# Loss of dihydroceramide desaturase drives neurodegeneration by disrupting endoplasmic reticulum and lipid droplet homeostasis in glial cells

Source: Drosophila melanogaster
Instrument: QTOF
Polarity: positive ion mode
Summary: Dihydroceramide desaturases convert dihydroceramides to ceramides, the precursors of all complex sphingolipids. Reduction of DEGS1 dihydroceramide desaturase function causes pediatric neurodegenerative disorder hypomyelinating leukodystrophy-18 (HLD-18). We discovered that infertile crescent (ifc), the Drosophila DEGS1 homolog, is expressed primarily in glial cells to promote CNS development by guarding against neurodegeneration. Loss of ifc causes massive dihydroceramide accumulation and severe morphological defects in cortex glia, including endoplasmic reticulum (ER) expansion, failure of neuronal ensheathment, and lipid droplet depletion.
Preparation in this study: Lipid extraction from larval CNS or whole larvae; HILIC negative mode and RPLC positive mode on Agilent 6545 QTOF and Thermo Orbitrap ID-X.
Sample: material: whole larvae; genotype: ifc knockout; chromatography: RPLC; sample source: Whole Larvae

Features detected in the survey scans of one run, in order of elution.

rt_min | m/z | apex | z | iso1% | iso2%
0.71 | 122.096 | 1.8e3 | - | - | -
0.72 | 241.222 | 2.4e3 | - | - | -
0.73 | 155.129 | 3.7e3 | - | - | -
0.73 | 770.807 | 3.6e3 | - | - | -
0.73 | 135.084 | 2.2e3 | - | - | -
0.73 | 968.752 | 2.1e3 | - | - | -
0.74 | 117.147 | 9.5e3 | - | - | -
0.74 | 355.242 | 6.9e3 | - | - | -
0.74 | 83.911 | 4.5e3 | - | - | -
0.75 | 550.880 | 8.5e3 | 1 | 6 | -
0.76 | 85.101 | 8.6e3 | - | - | -
0.76 | 105.954 | 6.1e3 | - | - | -
0.77 | 396.898 | 6.2e3 | - | - | -
0.77 | 434.848 | 1.5e3 | - | - | -
0.78 | 104.135 | 6.5e3 | - | - | -
0.78 | 329.242 | 1.5e3 | - | - | -
0.79 | 266.244 | 3.1e3 | - | - | -
0.79 | 276.196 | 1.5e3 | - | - | -
0.79 | 123.091 | 1.7e3 | - | - | -
0.79 | 588.830 | 1.7e3 | - | - | -
0.79 | 153.139 | 1.5e3 | - | - | -
0.79 | 131.162 | 1.4e3 | - | - | -
0.82 | 726.844 | 3.6e3 | - | - | -
0.82 | 370.260 | 2.2e3 | - | - | -
0.82 | 354.245 | 1.9e3 | - | - | -
0.83 | 144.982 | 2.2e3 | - | - | -
0.84 | 88.087 | 1.7e3 | - | - | -
0.85 | 381.241 | 2.5e3 | - | - | -
0.85 | 397.379 | 2.0e3 | - | - | -
0.85 | 412.866 | 1.9e3 | - | - | -
0.85 | 131.112 | 1.5e3 | - | - | -
0.86 | 368.260 | 2.7e3 | - | - | -
0.87 | 127.073 | 4.7e3 | - | - | -
0.88 | 439.213 | 2.5e3 | - | - | -
0.89 | 85.910 | 1.9e3 | - | - | -
0.89 | 395.256 | 3.6e3 | - | - | -
0.89 | 343.258 | 2.3e3 | - | - | -
0.89 | 57.070 | 1.5e3 | - | - | -
0.90 | 142.118 | 2.2e3 | - | - | -
0.90 | 436.092 | 1.5e3 | - | - | -
